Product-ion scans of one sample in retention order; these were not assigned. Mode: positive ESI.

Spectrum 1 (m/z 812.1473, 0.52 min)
191.119, 100 | 160.076, 86 | 148.075, 11 | 192.120, 9 | 191.080, 5

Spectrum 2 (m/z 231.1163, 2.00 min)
143.074, 100 | 158.097, 91 | 130.065, 59 | 168.083, 51 | 144.079, 28 | 156.080, 26 | 115.055, 23 | 167.073, 23 | 159.099, 17 | 157.090, 14 | 84.960, 12 | 118.067, 11 | 169.085, 10 | 154.066, 10 | 172.072, 10 | 91.058, 9 | 117.063, 8 | 128.049, 8 | 131.080, 7 | 170.059, 6 | 103.053, 6 | 129.070, 6 | 176.940, 5 | 158.926, 5

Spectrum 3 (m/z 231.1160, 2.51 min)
143.072, 100 | 158.096, 57 | 130.065, 55 | 168.080, 48 | 146.059, 20 | 157.089, 17 | 115.055, 17 | 167.078, 15 | 154.065, 10 | 156.080, 9 | 118.067, 8 | 84.960, 7 | 214.086, 7 | 91.053, 7 | 130.932, 7 | 141.066, 7 | 117.059, 7 | 155.071, 7 | 131.048, 6 | 169.080, 6 | 140.919, 5 | 116.065, 5

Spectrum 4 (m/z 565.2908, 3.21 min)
565.283, 100 | 258.112, 7 | 563.178, 7 | 449.225, 5 | 519.264, 5 | 86.098, 5 | 380.132, 5 | 416.178, 5 | 350.144, 4 | 547.265, 4 | 134.094, 4 | 311.051, 4 | 346.062, 4 | 486.271, 4 | 319.209, 4

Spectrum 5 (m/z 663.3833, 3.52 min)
663.376, 100 | 206.118, 39 | 277.192, 20 | 222.114, 10 | 293.185, 8 | 207.122, 5 | 515.322, 5 | 278.194, 4 | 441.242, 4 | 646.354, 3 | 497.305, 3 | 458.264, 3 | 645.366, 2 | 205.135, 2 | 221.132, 2 | 516.334, 2 | 498.316, 2 | 294.197, 2 | 220.134, 2 | 112.112, 1 | 442.248, 1 | 223.115, 1 | 622.018, 1 | 647.352, 1

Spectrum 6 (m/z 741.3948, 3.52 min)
741.389, 100 | 437.222, 6 | 738.302, 5 | 466.792, 4 | 351.171, 4 | 709.064, 4 | 358.145, 4 | 358.178, 4 | 371.140, 4 | 590.714, 4 | 432.154, 4 | 583.602, 4 | 329.179, 3 | 553.250, 3

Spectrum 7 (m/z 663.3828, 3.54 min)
663.375, 100 | 206.119, 42 | 277.190, 19 | 222.111, 9 | 293.188, 7 | 515.323, 7 | 278.196, 6 | 441.237, 6 | 207.119, 6 | 497.317, 4 | 458.268, 4 | 442.242, 4 | 221.136, 3 | 622.016, 3 | 646.362, 3 | 661.236, 2 | 661.301, 2 | 294.187, 2 | 516.345, 2 | 645.347, 2 | 608.244, 2 | 643.623, 2 | 660.247, 2 | 275.173, 1 | 602.246, 1 | 262.919, 1 | 660.360, 1

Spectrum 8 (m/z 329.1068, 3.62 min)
223.075, 100 | 251.069, 44 | 237.093, 20 | 252.072, 15 | 119.048, 15 | 209.095, 14 | 131.052, 12 | 233.061, 11 | 191.084, 10 | 224.080, 9 | 238.102, 8 | 195.089, 8 | 190.079, 7 | 285.114, 7 | 91.054, 7 | 120.084, 7 | 225.090, 6 | 234.074, 6 | 180.031, 6 | 215.080, 6 | 219.082, 6 | 140.848, 6 | 293.066, 6 | 123.081, 6 | 215.116, 5 | 240.077, 5 | 118.066, 5

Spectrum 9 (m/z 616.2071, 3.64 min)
230.043, 100 | 616.202, 96 | 540.003, 36 | 455.990, 23 | 180.101, 18 | 427.156, 17 | 409.141, 17 | 477.985, 15 | 476.019, 15 | 585.497, 13 | 416.186, 13 | 614.278, 13 | 428.156, 13 | 168.044, 12 | 468.253, 12 | 272.190, 11 | 544.199, 11 | 247.090, 10 | 411.143, 10 | 558.005, 10 | 231.047, 10

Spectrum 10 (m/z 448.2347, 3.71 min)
126.091, 100 | 446.198, 92 | 180.101, 56 | 308.105, 54 | 328.155, 47 | 381.065, 45 | 433.112, 45 | 403.167, 40 | 284.962, 40 | 402.298, 40

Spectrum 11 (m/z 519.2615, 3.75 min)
519.258, 100 | 180.107, 10 | 342.096, 10 | 383.149, 7 | 120.080, 6 | 345.174, 6 | 365.703, 6 | 306.103, 6 | 517.241, 6 | 457.146, 6 | 390.163, 6 | 448.138, 6 | 126.093, 6 | 115.040, 6 | 269.136, 6 | 454.034, 5 | 268.122, 5 | 456.209, 5 | 236.152, 5 | 142.048, 5

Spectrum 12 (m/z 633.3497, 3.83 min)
469.258, 100 | 344.174, 65 | 343.168, 53 | 631.256, 44 | 630.256, 44 | 552.189, 38 | 512.236, 36 | 630.216, 36 | 631.154, 33 | 180.102, 30 | 630.305, 28 | 181.109, 27 | 305.186, 27 | 524.190, 26 | 483.159, 24

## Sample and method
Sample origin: Homo sapiens
MS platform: maXis
Study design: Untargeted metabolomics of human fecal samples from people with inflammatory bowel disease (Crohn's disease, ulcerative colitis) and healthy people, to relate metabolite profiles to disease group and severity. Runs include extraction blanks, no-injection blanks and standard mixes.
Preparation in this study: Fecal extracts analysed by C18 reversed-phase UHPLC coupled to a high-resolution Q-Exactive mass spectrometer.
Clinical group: healthy
Material: feces
Data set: IBD Severity Part 2 Human Samples
Repository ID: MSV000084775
